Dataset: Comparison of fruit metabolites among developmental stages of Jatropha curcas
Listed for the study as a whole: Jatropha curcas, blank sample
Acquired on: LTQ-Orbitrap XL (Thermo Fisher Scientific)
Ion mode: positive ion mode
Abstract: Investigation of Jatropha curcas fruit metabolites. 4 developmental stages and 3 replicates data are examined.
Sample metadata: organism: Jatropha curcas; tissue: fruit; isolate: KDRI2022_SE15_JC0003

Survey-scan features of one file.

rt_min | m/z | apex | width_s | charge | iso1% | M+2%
5.48 | 618.707 | 4.0e4 | 9 | - | - | -
5.48 | 1198.451 | 3.8e4 | 8 | - | - | -
5.50 | 829.610 | 2.3e5 | 11 | 1 | 67 | 27
5.50 | 714.651 | 2.2e5 | 9 | - | - | -
5.50 | 871.591 | 2.1e5 | 11 | 1 | 81 | 37
5.50 | 744.649 | 1.9e5 | 9 | - | - | -
5.50 | 786.630 | 1.9e5 | 11 | - | - | -
5.50 | 828.611 | 1.7e5 | 11 | - | - | -
5.50 | 870.591 | 1.4e5 | 8 | - | - | -
5.50 | 702.668 | 1.3e5 | 11 | - | - | -
5.50 | 122.929 | 1.1e5 | 13 | - | - | -
5.50 | 954.553 | 8.8e4 | 11 | - | - | -
5.50 | 1123.476 | 6.5e4 | 8 | 1 | 93 | -
5.50 | 873.091 | 5.5e4 | 8 | 2 | 144 | -
5.50 | 830.111 | 5.2e4 | 8 | 1 | 81 | -
5.50 | 1166.455 | 5.2e4 | 8 | - | - | -
5.50 | 122.918 | 5.1e4 | 11 | - | - | -
5.50 | 1165.456 | 3.9e4 | 6 | - | - | -
5.50 | 1080.496 | 3.8e4 | 8 | - | - | -
5.50 | 610.815 | 3.8e4 | 10 | - | - | -
5.53 | 546.728 | 4.5e5 | 11 | 1 | 7 | 12
5.53 | 1048.500 | 3.7e5 | 9 | 1 | 23 | 30
5.53 | 753.635 | 3.6e5 | 9 | 1 | 68 | 23
5.53 | 294.844 | 3.4e5 | 13 | - | - | -
5.53 | 1046.502 | 3.1e5 | 9 | 1 | 49 | -
5.53 | 837.597 | 2.9e5 | 8 | 1 | 78 | 37
5.53 | 921.558 | 2.8e5 | 8 | 1 | 86 | 34
5.53 | 462.767 | 2.8e5 | 9 | - | - | -
5.53 | 798.613 | 2.4e5 | 9 | - | - | -
5.53 | 882.574 | 2.4e5 | 9 | - | - | -
5.53 | 752.636 | 2.2e5 | 9 | - | - | -
5.53 | 630.689 | 1.9e5 | 13 | - | - | -
5.53 | 1132.462 | 1.9e5 | 8 | 1 | 32 | 35
5.53 | 836.598 | 1.9e5 | 9 | - | - | -
5.53 | 966.536 | 1.8e5 | 9 | - | - | -
5.53 | 210.882 | 1.6e5 | 15 | - | - | -
5.53 | 378.805 | 1.5e5 | 11 | - | - | -
5.53 | 1130.463 | 1.5e5 | 9 | 1 | 58 | -
5.53 | 669.674 | 1.5e5 | 9 | 1 | 55 | -
5.53 | 881.577 | 1.5e5 | 9 | - | - | -
5.53 | 1005.520 | 1.3e5 | 8 | 1 | 93 | 73
5.53 | 920.559 | 1.3e5 | 8 | - | - | -
5.53 | 126.921 | 1.3e5 | 15 | - | - | -
5.53 | 912.572 | 1.2e5 | 11 | - | - | -
5.53 | 668.674 | 1.2e5 | 9 | - | - | -
5.53 | 797.616 | 1.2e5 | 9 | - | - | -
5.53 | 1216.423 | 9.2e4 | 8 | 1 | 38 | -
5.53 | 922.060 | 9.0e4 | 6 | - | - | -
5.53 | 962.636 | 8.9e4 | 6 | - | - | -
5.53 | 1004.521 | 8.8e4 | 8 | - | - | -
5.53 | 1090.481 | 8.8e4 | 8 | - | - | -
5.53 | 796.117 | 8.5e4 | 9 | 1 | 66 | -
5.53 | 837.645 | 8.4e4 | 6 | - | - | -
5.53 | 168.930 | 8.2e4 | 15 | - | - | -
5.53 | 1089.482 | 7.4e4 | 8 | - | - | -
5.53 | 796.711 | 7.1e4 | 10 | - | - | -
5.53 | 712.749 | 6.9e4 | 8 | - | - | -
5.53 | 880.079 | 6.8e4 | 8 | 1 | 73 | 48
5.53 | 753.683 | 6.8e4 | 6 | - | - | -
5.53 | 669.722 | 6.7e4 | 6 | - | - | -
5.53 | 754.137 | 6.6e4 | 9 | 1 | 68 | -
5.53 | 838.098 | 6.4e4 | 8 | - | - | -
5.53 | 964.634 | 6.3e4 | 6 | - | - | -
5.53 | 839.098 | 5.5e4 | 9 | - | - | -
5.53 | 628.787 | 4.9e4 | 8 | - | - | -
5.53 | 1214.425 | 4.7e4 | 9 | - | - | -
5.53 | 956.054 | 4.7e4 | 9 | 1 | 82 | -
5.53 | 711.157 | 4.6e4 | 8 | - | - | -
5.53 | 1088.483 | 4.6e4 | 8 | - | - | -
5.53 | 795.118 | 4.6e4 | 8 | - | - | -
5.53 | 800.610 | 4.4e4 | 6 | - | - | -
5.53 | 884.572 | 4.1e4 | 8 | - | - | -
5.53 | 968.535 | 4.0e4 | 6 | - | - | -
5.53 | 1208.437 | 3.8e4 | 6 | - | - | -
5.55 | 206.891 | 1.0e5 | 15 | - | - | -
5.55 | 420.911 | 1.0e5 | 10 | - | - | -
5.55 | 544.826 | 7.3e4 | 8 | - | - | -
5.55 | 711.702 | 6.6e4 | 6 | - | - | -
5.55 | 880.673 | 6.5e4 | 10 | - | - | -
5.55 | 879.625 | 5.6e4 | 6 | - | - | -
5.55 | 504.872 | 5.1e4 | 6 | - | - | -
5.55 | 1006.021 | 4.5e4 | 8 | - | - | -
5.55 | 1048.596 | 3.8e4 | 6 | - | - | -
5.58 | 189.160 | 4.6e5 | 8 | - | - | -
5.58 | 174.896 | 4.6e5 | 7 | - | - | -
5.58 | 213.075 | 3.0e5 | 7 | - | - | -
5.58 | 123.594 | 2.7e5 | 7 | - | - | -
5.58 | 374.905 | 2.3e5 | 10 | - | - | -
5.58 | 342.106 | 2.3e5 | 9 | - | - | -
5.58 | 380.062 | 1.9e5 | 5 | - | - | -
5.58 | 418.018 | 1.6e5 | 6 | - | - | -
5.58 | 246.181 | 1.2e5 | 7 | - | - | -
5.58 | 501.980 | 9.1e4 | 6 | - | - | -
5.58 | 680.930 | 7.7e4 | 7 | - | - | -
5.58 | 338.850 | 6.3e4 | 6 | - | - | -
5.58 | 366.845 | 6.1e4 | 6 | - | - | -
5.58 | 460.865 | 5.3e4 | 8 | - | - | -
5.61 | 338.947 | 1.1e5 | 9 | - | - | -
5.61 | 829.895 | 7.9e4 | 9 | - | - | -
5.64 | 557.111 | 3.3e5 | 9 | 1 | 18 | -
5.64 | 201.993 | 3.0e5 | 19 | - | - | -
5.64 | 198.124 | 2.5e5 | 6 | - | - | -
5.64 | 348.870 | 1.8e5 | 6 | - | - | -
5.64 | 256.899 | 7.2e4 | 6 | - | - | -
5.64 | 178.977 | 5.3e4 | 9 | - | - | -
5.64 | 130.008 | 5.0e4 | 9 | - | - | -
5.67 | 134.044 | 4.5e5 | 6 | - | - | -
5.67 | 454.829 | 3.0e5 | 9 | - | - | -
5.67 | 268.103 | 2.6e5 | 9 | - | - | -
5.67 | 136.940 | 2.3e5 | 8 | - | - | -
5.67 | 566.803 | 2.2e5 | 6 | - | - | -
5.67 | 532.902 | 1.8e5 | 8 | - | - | -
5.67 | 664.780 | 1.4e5 | 6 | - | - | -
5.67 | 396.970 | 1.0e5 | 6 | - | - | -
5.67 | 144.006 | 1.0e5 | 7 | - | - | -
5.67 | 605.018 | 8.9e4 | 16 | - | - | -
5.67 | 309.997 | 7.8e4 | 13 | - | - | -
5.67 | 310.914 | 7.6e4 | 9 | - | - | -
5.67 | 373.030 | 7.5e4 | 9 | - | - | -
5.67 | 180.087 | 6.6e4 | 11 | - | - | -
5.67 | 272.995 | 5.8e4 | 11 | - | - | -
5.67 | 253.964 | 5.6e4 | 16 | - | - | -
5.67 | 329.003 | 4.5e4 | 8 | - | - | -
5.67 | 616.882 | 3.9e4 | 7 | - | - | -
5.71 | 1101.697 | 3.6e5 | 14 | 1 | 72 | 21
5.71 | 266.160 | 3.5e5 | 9 | 1 | 12 | -
5.71 | 399.144 | 3.3e5 | 9 | 1 | 14 | -
5.71 | 448.166 | 2.3e5 | 6 | - | - | -
5.71 | 437.936 | 2.2e5 | 7 | - | - | -
5.71 | 332.894 | 2.2e5 | 7 | - | - | -
5.71 | 430.871 | 2.2e5 | 7 | - | - | -
5.71 | 116.034 | 2.1e5 | 6 | - | - | -
5.71 | 528.847 | 1.8e5 | 7 | - | - | -
5.71 | 234.917 | 1.7e5 | 7 | - | - | -
5.71 | 339.959 | 1.4e5 | 7 | - | - | -
5.71 | 187.126 | 1.1e5 | 19 | - | - | -
5.71 | 359.014 | 1.1e5 | 9 | - | - | -
5.71 | 414.884 | 1.1e5 | 7 | - | - | -
5.71 | 617.133 | 1.1e5 | 9 | - | - | -
5.71 | 204.027 | 1.1e5 | 7 | - | - | -
5.71 | 521.915 | 9.3e4 | 6 | - | - | -
5.71 | 203.053 | 8.5e4 | 9 | - | - | -
5.71 | 343.124 | 8.5e4 | 9 | - | - | -
5.71 | 142.026 | 7.7e4 | 7 | - | - | -
5.71 | 175.090 | 7.3e4 | 16 | - | - | -
5.71 | 552.806 | 7.3e4 | 7 | - | - | -
5.71 | 494.947 | 7.2e4 | 11 | - | - | -
5.71 | 650.782 | 6.8e4 | 7 | - | - | -
5.71 | 335.074 | 5.8e4 | 7 | - | - | -
5.71 | 199.181 | 5.3e4 | 19 | - | - | -
5.71 | 859.404 | 5.1e4 | 16 | 2 | 111 | -
5.71 | 298.097 | 4.5e4 | 7 | - | - | -
5.71 | 461.045 | 4.3e4 | 13 | - | - | -
5.74 | 243.026 | 3.2e5 | 11 | - | - | -
5.74 | 171.149 | 3.1e5 | 21 | 1 | 12 | -
5.74 | 393.001 | 3.0e5 | 11 | 1 | 11 | -
5.74 | 441.100 | 2.6e5 | 7 | - | - | -
5.74 | 130.050 | 2.5e5 | 6 | - | - | -
5.74 | 498.959 | 2.3e5 | 7 | - | - | -
5.74 | 612.827 | 2.0e5 | 7 | - | - | -
5.74 | 286.113 | 2.0e5 | 7 | - | - | -
5.74 | 198.097 | 1.9e5 | 7 | - | - | -
5.74 | 278.064 | 1.8e5 | 7 | - | - | -
5.74 | 188.067 | 1.7e5 | 9 | - | - | -
5.74 | 210.977 | 1.6e5 | 11 | - | - | -
5.74 | 294.938 | 1.5e5 | 7 | - | - | -
5.74 | 400.982 | 1.4e5 | 7 | - | - | -
5.74 | 100.988 | 1.3e5 | 14 | - | - | -
5.74 | 392.915 | 1.1e5 | 7 | - | - | -
5.74 | 106.052 | 9.8e4 | 7 | - | - | -
5.74 | 163.071 | 6.6e4 | 7 | - | - | -
5.74 | 377.025 | 4.9e4 | 9 | - | - | -
5.74 | 171.017 | 4.5e4 | 9 | - | - | -
5.74 | 170.056 | 4.2e4 | 7 | - | - | -
5.74 | 665.040 | 4.2e4 | 15 | - | - | -
5.74 | 291.907 | 4.0e4 | 14 | - | - | -
5.74 | 348.857 | 3.9e4 | 9 | - | - | -
5.74 | 512.949 | 3.9e4 | 7 | - | - | -
5.77 | 173.021 | 3.5e5 | 11 | - | - | -
5.77 | 181.071 | 2.3e5 | 12 | - | - | -
5.77 | 216.063 | 2.2e5 | 7 | - | - | -
5.77 | 164.055 | 1.8e5 | 9 | - | - | -
5.77 | 490.978 | 1.3e5 | 9 | - | - | -
5.77 | 341.030 | 1.1e5 | 17 | - | - | -
5.77 | 652.193 | 1.0e5 | 9 | 1 | 29 | -
5.77 | 308.001 | 9.4e4 | 14 | - | - | -
5.77 | 398.994 | 7.2e4 | 9 | - | - | -
5.77 | 286.044 | 7.0e4 | 7 | - | - | -
5.77 | 527.913 | 6.6e4 | 7 | - | - | -
5.77 | 429.936 | 6.2e4 | 9 | - | - | -
5.77 | 134.035 | 6.1e4 | 7 | - | - | -
5.77 | 277.139 | 5.9e4 | 9 | - | - | -
5.77 | 161.021 | 5.4e4 | 12 | - | - | -
5.77 | 192.087 | 5.3e4 | 7 | - | - | -
5.77 | 259.129 | 4.6e4 | 7 | - | - | -
5.77 | 235.176 | 4.6e4 | 18 | - | - | -
5.77 | 625.276 | 4.3e4 | 14 | - | - | -
5.77 | 237.187 | 4.1e4 | 19 | - | - | -
5.77 | 224.956 | 3.9e4 | 10 | - | - | -
5.79 | 306.059 | 4.5e5 | 7 | - | - | -
5.79 | 314.108 | 3.3e5 | 7 | - | - | -
5.79 | 549.911 | 2.3e5 | 7 | - | - | -
5.79 | 232.022 | 2.1e5 | 7 | - | - | -
5.79 | 465.932 | 2.0e5 | 7 | - | - | -
5.79 | 451.934 | 1.9e5 | 7 | - | - | -
5.79 | 365.060 | 1.7e5 | 5 | - | - | -
5.79 | 367.955 | 1.7e5 | 7 | - | - | -
5.79 | 563.909 | 1.3e5 | 9 | - | - | -
5.79 | 135.042 | 1.2e5 | 8 | - | - | -
5.79 | 811.919 | 9.7e4 | 24 | - | - | -
5.79 | 587.867 | 8.6e4 | 5 | - | - | -
5.79 | 320.038 | 8.5e4 | 8 | - | - | -
5.79 | 534.020 | 7.1e4 | 8 | - | - | -
5.79 | 526.039 | 5.1e4 | 10 | - | - | -
5.79 | 480.887 | 4.6e4 | 7 | - | - | -
5.79 | 364.064 | 4.2e4 | 8 | - | - | -
5.82 | 267.083 | 4.1e5 | 7 | - | - | -
5.82 | 172.001 | 3.4e5 | 8 | - | - | -
5.82 | 700.100 | 1.2e5 | 10 | - | - | -
5.82 | 486.995 | 6.8e4 | 7 | - | - | -
5.82 | 556.128 | 5.4e4 | 8 | - | - | -
5.82 | 258.145 | 4.2e4 | 8 | - | - | -
5.85 | 147.079 | 4.7e5 | 8 | - | - | -
5.85 | 148.074 | 2.8e5 | 8 | - | - | -
5.85 | 407.106 | 1.4e5 | 7 | - | - | -
5.85 | 101.071 | 1.1e5 | 10 | - | - | -
5.85 | 147.083 | 1.0e5 | 10 | - | - | -
5.85 | 380.986 | 9.8e4 | 7 | - | - | -
5.85 | 244.998 | 9.5e4 | 7 | - | - | -
5.85 | 134.049 | 9.3e4 | 10 | - | - | -
5.85 | 551.854 | 5.6e4 | 13 | - | - | -
5.85 | 291.130 | 4.8e4 | 10 | - | - | -
5.85 | 199.241 | 4.6e4 | 48 | - | - | -
5.85 | 172.072 | 4.0e4 | 12 | - | - | -
5.88 | 147.074 | 3.1e5 | 6 | - | - | -
5.88 | 147.082 | 1.7e5 | 8 | - | - | -
5.88 | 489.193 | 8.7e4 | 6 | - | - | -
5.88 | 147.085 | 8.2e4 | 8 | - | - | -
5.88 | 404.140 | 6.6e4 | 8 | - | - | -
5.88 | 800.268 | 4.1e4 | 8 | - | - | -
5.88 | 577.460 | 4.0e4 | 10 | - | - | -
5.90 | 163.060 | 3.6e5 | 5 | - | - | -
5.90 | 247.058 | 1.4e5 | 10 | - | - | -
5.90 | 309.058 | 8.2e4 | 6 | - | - | -
5.90 | 187.000 | 8.2e4 | 11 | - | - | -
5.90 | 323.978 | 7.9e4 | 10 | - | - | -
5.90 | 560.183 | 6.9e4 | 10 | - | - | -
5.90 | 436.043 | 5.2e4 | 5 | - | - | -
5.90 | 327.140 | 4.8e4 | 6 | - | - | -
5.90 | 104.114 | 4.1e4 | 26 | - | - | -
5.93 | 252.108 | 4.2e5 | 6 | - | - | -
5.93 | 127.039 | 3.4e5 | 8 | - | - | -
5.93 | 490.140 | 2.9e5 | 6 | - | - | -
5.93 | 395.059 | 2.6e5 | 6 | - | - | -
5.93 | 295.024 | 2.1e5 | 8 | - | - | -
5.93 | 385.020 | 1.8e5 | 8 | - | - | -
5.93 | 300.129 | 1.8e5 | 8 | - | - | -
5.93 | 405.010 | 1.7e5 | 10 | - | - | -
5.93 | 374.130 | 1.4e5 | 8 | - | - | -
5.93 | 253.092 | 1.3e5 | 8 | - | - | -
5.93 | 459.111 | 1.3e5 | 6 | - | - | -
5.93 | 455.080 | 9.9e4 | 5 | - | - | -
5.93 | 280.051 | 9.0e4 | 8 | - | - | -
5.93 | 120.068 | 7.1e4 | 6 | - | - | -
5.93 | 270.118 | 7.0e4 | 8 | - | - | -
5.93 | 404.026 | 6.5e4 | 8 | - | - | -
5.93 | 199.241 | 4.6e4 | 13 | - | - | -
5.93 | 294.004 | 4.2e4 | 6 | - | - | -
5.96 | 113.000 | 4.0e5 | 13 | - | - | -
5.96 | 476.161 | 3.9e5 | 10 | 1 | 16 | -
5.96 | 132.066 | 3.7e5 | 8 | - | - | -
5.96 | 414.046 | 2.7e5 | 8 | - | - | -
5.96 | 223.081 | 1.5e5 | 8 | - | - | -
5.96 | 446.187 | 1.4e5 | 8 | - | - | -
5.96 | 225.016 | 1.4e5 | 8 | - | - | -
5.96 | 462.182 | 1.4e5 | 6 | - | - | -
5.96 | 147.080 | 1.4e5 | 13 | - | - | -
5.96 | 475.088 | 1.3e5 | 6 | - | - | -
5.96 | 206.102 | 9.3e4 | 8 | - | - | -
5.96 | 388.094 | 8.8e4 | 5 | - | - | -
5.96 | 148.054 | 7.6e4 | 10 | - | - | -
5.96 | 399.090 | 7.0e4 | 11 | - | - | -
5.96 | 105.104 | 6.4e4 | 11 | - | - | -
5.96 | 170.058 | 6.2e4 | 8 | - | - | -
5.96 | 298.062 | 6.1e4 | 5 | - | - | -
5.96 | 339.093 | 4.2e4 | 8 | - | - | -
5.98 | 441.101 | 2.7e5 | 8 | - | - | -
5.98 | 284.134 | 1.5e5 | 10 | - | - | -
5.98 | 149.058 | 7.2e4 | 10 | - | - | -
6.01 | 293.063 | 1.3e5 | 12 | - | - | -
6.01 | 148.066 | 8.7e4 | 7 | - | - | -
6.01 | 541.198 | 6.5e4 | 9 | - | - | -
6.04 | 685.241 | 3.8e5 | 10 | 1 | 29 | -
6.04 | 109.029 | 3.1e5 | 9 | - | - | -
6.04 | 180.087 | 3.1e5 | 7 | - | - | -
6.04 | 275.053 | 2.3e5 | 12 | - | - | -
6.04 | 133.050 | 1.6e5 | 9 | - | - | -
6.04 | 343.133 | 3.8e4 | 9 | - | - | -
6.07 | 361.134 | 4.3e5 | 14 | 1 | 11 | -
6.07 | 144.066 | 2.8e5 | 22 | - | - | -
6.07 | 179.055 | 1.3e5 | 10 | - | - | -
6.07 | 240.108 | 1.0e5 | 16 | - | - | -
6.07 | 130.047 | 5.9e4 | 20 | - | - | -
6.10 | 181.071 | 2.6e5 | 44 | - | - | -
6.10 | 183.087 | 1.9e5 | 19 | - | - | -
6.10 | 115.039 | 1.8e5 | 12 | - | - | -
6.10 | 455.117 | 9.6e4 | 11 | - | - | -
6.10 | 355.124 | 5.3e4 | 23 | - | - | -
6.10 | 231.619 | 4.0e4 | 7 | - | - | -
6.13 | 166.053 | 1.8e5 | 9 | - | - | -
6.13 | 164.092 | 1.6e5 | 9 | - | - | -
6.13 | 434.187 | 8.5e4 | 12 | - | - | -
6.13 | 244.094 | 5.4e4 | 16 | - | - | -
6.13 | 145.044 | 4.8e4 | 23 | - | - | -
6.13 | 546.598 | 4.4e4 | 12 | - | - | -
6.16 | 366.140 | 3.8e5 | 9 | 1 | 20 | -
6.16 | 385.171 | 2.6e5 | 19 | 1 | 15 | -
6.16 | 325.125 | 2.4e5 | 18 | 1 | 34 | -
6.16 | 472.166 | 1.1e5 | 9 | 1 | 22 | -
6.16 | 325.152 | 8.3e4 | 7 | - | - | -
6.16 | 160.061 | 7.1e4 | 9 | - | - | -
6.16 | 326.106 | 5.9e4 | 12 | - | - | -
6.16 | 127.041 | 5.6e4 | 23 | - | - | -
6.16 | 219.171 | 5.0e4 | 9 | - | - | -
6.16 | 347.095 | 4.7e4 | 7 | - | - | -
6.16 | 991.339 | 4.6e4 | 9 | - | - | -
6.16 | 289.099 | 4.2e4 | 10 | - | - | -
6.19 | 525.122 | 4.0e5 | 9 | 1 | 21 | -
6.19 | 247.081 | 2.9e5 | 12 | - | - | -
6.19 | 384.150 | 2.9e5 | 12 | 1 | 18 | -
6.19 | 241.071 | 1.9e5 | 12 | - | - | -
6.19 | 193.050 | 1.9e5 | 12 | - | - | -
6.19 | 217.071 | 1.8e5 | 12 | - | - | -
6.19 | 205.107 | 1.8e5 | 32 | - | - | -
6.19 | 175.108 | 1.8e5 | 9 | - | - | -
6.19 | 221.066 | 1.7e5 | 16 | - | - | -
6.19 | 229.071 | 1.4e5 | 12 | - | - | -
6.19 | 281.123 | 1.3e5 | 16 | - | - | -
6.19 | 811.273 | 1.2e5 | 10 | 1 | 24 | -
6.19 | 211.060 | 1.1e5 | 12 | - | - | -
6.19 | 846.310 | 1.0e5 | 10 | - | - | -
6.19 | 266.124 | 1.0e5 | 10 | - | - | -
6.19 | 168.066 | 8.8e4 | 16 | - | - | -
6.19 | 451.145 | 8.4e4 | 9 | - | - | -
6.19 | 235.060 | 8.0e4 | 10 | - | - | -
6.19 | 326.478 | 4.3e4 | 12 | - | - | -
6.21 | 185.045 | 2.5e5 | 14 | - | - | -
6.21 | 325.131 | 2.5e5 | 12 | - | - | -
6.21 | 684.256 | 2.3e5 | 12 | - | - | -
6.21 | 115.039 | 2.1e5 | 62 | - | - | -
6.21 | 666.246 | 1.8e5 | 10 | 1 | 23 | -
6.21 | 325.096 | 1.8e5 | 14 | 1 | 20 | -
6.21 | 705.186 | 1.6e5 | 14 | 1 | 25 | -
6.21 | 687.175 | 1.6e5 | 9 | - | - | -
6.21 | 199.060 | 1.4e5 | 10 | - | - | -
6.21 | 145.047 | 1.3e5 | 16 | - | - | -
6.21 | 325.089 | 1.2e5 | 14 | - | - | -
6.21 | 325.138 | 1.1e5 | 12 | - | - | -
6.21 | 370.171 | 1.0e5 | 9 | - | - | -
6.21 | 867.239 | 8.9e4 | 9 | - | - | -
6.21 | 828.299 | 7.4e4 | 9 | - | - | -
6.21 | 167.034 | 6.7e4 | 12 | - | - | -
6.21 | 990.353 | 6.3e4 | 7 | - | - | -
6.21 | 181.050 | 6.2e4 | 10 | - | - | -
6.21 | 225.076 | 5.8e4 | 9 | - | - | -
6.21 | 155.034 | 5.5e4 | 14 | - | - | -
6.21 | 325.066 | 5.4e4 | 10 | - | - | -
6.21 | 849.228 | 5.3e4 | 9 | - | - | -
6.21 | 509.148 | 5.2e4 | 10 | - | - | -
6.21 | 325.160 | 4.8e4 | 9 | - | - | -
6.21 | 458.151 | 4.7e4 | 9 | - | - | -
6.21 | 1008.363 | 4.4e4 | 23 | - | - | -
6.21 | 323.756 | 4.2e4 | 10 | - | - | -
6.24 | 667.230 | 4.3e5 | 21 | 1 | 25 | 6
6.24 | 226.129 | 2.4e5 | 26 | - | - | -
6.24 | 325.134 | 1.9e5 | 14 | - | - | -
6.24 | 325.127 | 1.5e5 | 16 | - | - | -
6.24 | 423.090 | 1.4e5 | 14 | - | - | -
6.24 | 239.076 | 1.1e5 | 14 | - | - | -
6.24 | 885.250 | 9.6e4 | 19 | - | - | -
6.24 | 179.129 | 7.7e4 | 18 | - | - | -
6.24 | 204.097 | 7.5e4 | 9 | - | - | -
6.24 | 325.148 | 7.4e4 | 10 | - | - | -
6.24 | 829.283 | 7.0e4 | 17 | 1 | 47 | -
6.24 | 325.076 | 6.5e4 | 9 | - | - | -
6.24 | 187.037 | 5.7e4 | 10 | - | - | -
6.24 | 145.055 | 5.4e4 | 30 | - | - | -
6.24 | 1029.292 | 5.2e4 | 10 | - | - | -
6.24 | 159.077 | 5.2e4 | 16 | - | - | -
6.24 | 175.060 | 5.1e4 | 21 | - | - | -
6.24 | 157.050 | 4.8e4 | 28 | - | - | -
6.24 | 113.023 | 4.7e4 | 14 | - | - | -
6.24 | 187.097 | 4.3e4 | 53 | - | - | -
6.24 | 221.113 | 4.0e4 | 10 | - | - | -
6.27 | 192.087 | 1.3e5 | 9 | - | - | -
6.27 | 135.065 | 1.3e5 | 17 | - | - | -
6.27 | 205.084 | 7.3e4 | 12 | - | - | -
6.27 | 282.589 | 5.1e4 | 14 | - | - | -
6.27 | 383.116 | 4.4e4 | 11 | - | - | -
6.27 | 177.087 | 4.3e4 | 17 | - | - | -
